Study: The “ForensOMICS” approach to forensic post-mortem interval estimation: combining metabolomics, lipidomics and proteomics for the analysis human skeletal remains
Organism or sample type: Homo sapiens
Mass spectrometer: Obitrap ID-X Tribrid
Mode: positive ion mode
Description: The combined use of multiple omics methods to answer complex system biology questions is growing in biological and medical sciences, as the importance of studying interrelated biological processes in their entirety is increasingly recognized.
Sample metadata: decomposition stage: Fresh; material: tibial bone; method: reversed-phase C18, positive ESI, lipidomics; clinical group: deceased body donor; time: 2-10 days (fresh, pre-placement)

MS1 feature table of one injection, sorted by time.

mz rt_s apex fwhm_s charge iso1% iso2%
844.7395 864 4.0e5 4 - - -
837.0924 864 3.9e5 3 - - -
443.3377 864 3.2e5 5 - - -
508.4588 864 3.1e5 3 - - -
905.7589 864 2.8e5 3 - - -
853.7268 864 2.7e5 3 - - -
928.8327 865 1.3e6 3 1 66 -
881.7565 865 9.5e5 2 1 51 -
879.7419 865 6.3e5 2 1 62 -
907.7735 865 5.8e5 3 - - -
890.8180 865 4.0e5 2 - - -
888.8034 865 3.8e5 4 - - -
846.7554 869 5.7e5 6 - - -
898.7877 874 1.8e6 4 1 74 -
926.8186 874 1.4e6 3 1 82 -
881.7580 874 1.4e6 4 1 49 -
907.7742 874 1.1e6 3 - - -
879.7427 874 9.8e5 2 - - -
924.8029 874 7.7e5 2 - - -
905.7581 874 4.1e5 3 - - -
846.7564 876 1.4e6 3 1 63 -
820.7405 876 8.0e5 3 1 56 -
892.8706 876 3.7e5 7 1 71 -
1032.9605 880 2.9e5 5 - - -
1030.9543 882 1.2e6 5 1 66 -
496.3865 885 1.8e6 2 1 24 -
672.5279 885 1.8e6 2 1 25 -
860.6689 885 1.7e6 2 1 52 16
690.4971 885 1.6e6 2 - - -
843.5855 885 1.6e6 2 2 75 -
776.5749 885 1.6e6 2 1 37 -
1052.7694 885 1.5e6 2 1 58 -
920.6899 885 1.5e6 2 1 52 -
820.7406 885 1.5e6 4 1 47 -
628.4651 885 1.5e6 2 1 43 25
584.4385 885 1.4e6 2 1 29 -
816.6425 885 1.4e6 2 1 56 -
821.5725 885 1.4e6 2 2 105 -
1096.7958 885 1.4e6 2 1 68 -
1140.8219 885 1.4e6 2 1 57 -
363.3121 885 1.3e6 2 - - -
672.4914 885 1.3e6 2 1 44 19
866.1005 885 1.3e6 2 - - -
878.6436 885 1.3e6 2 - - -
879.6137 885 1.2e6 2 2 141 -
712.5102 885 1.2e6 4 2 63 -
1008.7426 885 1.2e6 2 1 76 -
772.6163 885 1.2e6 2 1 63 -
964.7162 885 1.2e6 2 1 83 -
832.6377 885 1.1e6 2 - - -
820.6013 885 1.1e6 2 - - -
716.5541 885 1.1e6 2 1 49 -
658.4770 885 1.1e6 2 - - -
602.4452 885 9.6e5 2 - - -
749.0403 885 9.3e5 2 - - -
702.5021 885 9.1e5 2 - - -
728.5908 885 9.1e5 2 1 54 -
788.6120 885 9.0e5 2 1 53 -
744.5853 885 8.8e5 2 1 38 -
532.3868 885 8.8e5 2 - - -
620.4387 885 8.6e5 2 1 35 -
760.5437 885 8.3e5 2 1 44 -
923.6404 885 8.2e5 2 2 110 -
488.3610 885 8.1e5 2 - - -
922.6700 885 7.8e5 2 - - -
684.5639 885 7.7e5 2 1 46 -
1184.8480 885 7.5e5 2 1 105 -
528.4091 885 7.5e5 4 - - -
865.5983 885 7.3e5 2 1 50 -
700.5592 885 7.2e5 2 - - -
683.0009 885 7.1e5 7 - - -
760.5808 885 7.1e5 2 1 46 -
421.3543 885 7.0e5 2 - - -
864.6274 885 6.8e5 2 - - -
887.6116 885 6.8e5 2 2 88 -
640.5381 885 6.8e5 2 1 34 -
553.7267 885 6.6e5 4 - - -
945.6535 885 6.5e5 2 2 69 -
796.7402 885 6.4e5 5 - - -
576.4125 885 6.4e5 2 1 51 100
596.5118 885 6.3e5 2 - - -
554.4274 885 6.1e5 2 - - -
407.3385 885 5.9e5 2 - - -
804.6071 885 5.7e5 2 - - -
395.3581 885 5.7e5 2 - - -
668.9851 885 5.7e5 2 - - -
598.4540 885 5.4e5 2 - - -
541.4155 885 5.3e5 2 - - -
804.5690 885 5.3e5 2 1 48 -
642.4810 885 5.1e5 2 - - -
612.5062 885 5.1e5 2 - - -
466.3757 885 5.1e5 5 - - -
509.7006 885 4.8e5 3 - - -
656.5330 885 4.8e5 2 - - -
908.6535 885 4.6e5 2 - - -
568.7360 885 4.6e5 7 - - -
508.4590 885 4.6e5 2 - - -
520.3347 885 4.5e5 2 - - -
552.4851 885 4.5e5 3 - - -
524.7105 885 4.4e5 5 - - -
598.4197 885 4.4e5 2 - - -
586.4527 885 4.3e5 3 - - -
989.6803 885 4.3e5 3 2 116 -
967.6659 885 4.2e5 1 2 112 -
909.6240 885 4.2e5 2 2 117 -
730.5338 885 4.2e5 3 - - -
801.0646 885 4.2e5 2 - - -
524.4538 885 4.2e5 3 - - -
686.5070 885 4.2e5 2 - - -
717.5219 885 4.0e5 2 1 22 -
470.3521 885 4.0e5 9 2 63 -
422.3499 885 4.0e5 3 - - -
931.6383 885 3.8e5 3 2 64 -
444.3344 885 3.6e5 4 - - -
773.5404 885 3.5e5 3 - - -
749.5418 885 3.5e5 4 - - -
612.4290 885 3.4e5 12 - - -
646.9722 885 3.4e5 2 - - -
665.4223 885 3.3e5 4 - - -
752.5179 885 3.2e5 2 - - -
454.3761 885 2.9e5 2 - - -
966.6946 885 2.8e5 7 - - -
975.6637 885 2.8e5 5 - - -
705.5157 885 2.8e5 2 - - -
617.4644 885 2.7e5 4 - - -
928.8337 887 1.8e6 2 1 72 -
822.7562 887 1.6e6 2 - - -
872.7720 887 9.4e5 2 - - -
898.7873 887 7.9e5 2 1 60 -
824.7680 887 3.8e5 2 - - -
936.8969 888 4.5e5 2 1 46 -
598.0873 888 3.9e5 5 - - -
906.8418 893 1.8e6 3 1 37 -
890.8178 893 1.5e6 4 1 47 -
932.8605 893 1.1e6 3 1 51 -
898.7874 893 1.1e6 2 1 68 -
926.8172 893 1.1e6 6 - - -
862.7866 893 1.1e6 4 1 77 -
907.7734 893 1.0e6 4 - - -
873.7755 893 9.5e5 3 - - -
918.8485 893 5.0e5 4 - - -
924.8024 893 4.9e5 3 - - -
846.7565 895 1.3e6 2 1 56 -
864.7997 895 8.3e5 4 - - -
820.7411 895 7.3e5 4 1 46 -
917.8366 895 4.2e5 4 - - -
880.7460 895 3.7e5 4 - - -
909.7840 895 3.1e5 4 - - -
872.7717 896 1.8e6 2 - - -
881.7572 896 1.5e6 5 1 86 16
888.8024 896 1.4e6 4 - - -
836.5912 896 1.1e6 2 - - -
879.7422 896 9.6e5 5 - - -
927.8197 896 9.1e5 6 - - -
905.7576 896 8.2e5 4 1 41 -
824.7673 896 6.7e5 2 - - -
908.7778 896 6.7e5 4 - - -
597.7527 896 5.8e5 2 - - -
498.4018 896 5.4e5 2 - - -
504.7038 896 4.7e5 2 - - -
922.6692 896 4.6e5 2 - - -
1097.7972 896 4.2e5 2 - - -
853.7269 896 4.1e5 5 - - -
946.1561 896 4.1e5 3 2 97 -
866.6031 896 4.0e5 3 - - -
709.4470 896 3.9e5 4 - - -
888.6154 896 3.7e5 2 - - -
777.5801 896 3.5e5 2 - - -
641.7782 896 3.4e5 3 - - -
665.4223 896 3.3e5 3 - - -
525.0446 896 3.3e5 3 - - -
624.9587 896 3.1e5 5 - - -
646.5010 896 2.9e5 2 - - -
908.6534 896 2.8e5 2 - - -
823.0777 896 2.8e5 3 - - -
796.7403 896 2.7e5 6 - - -
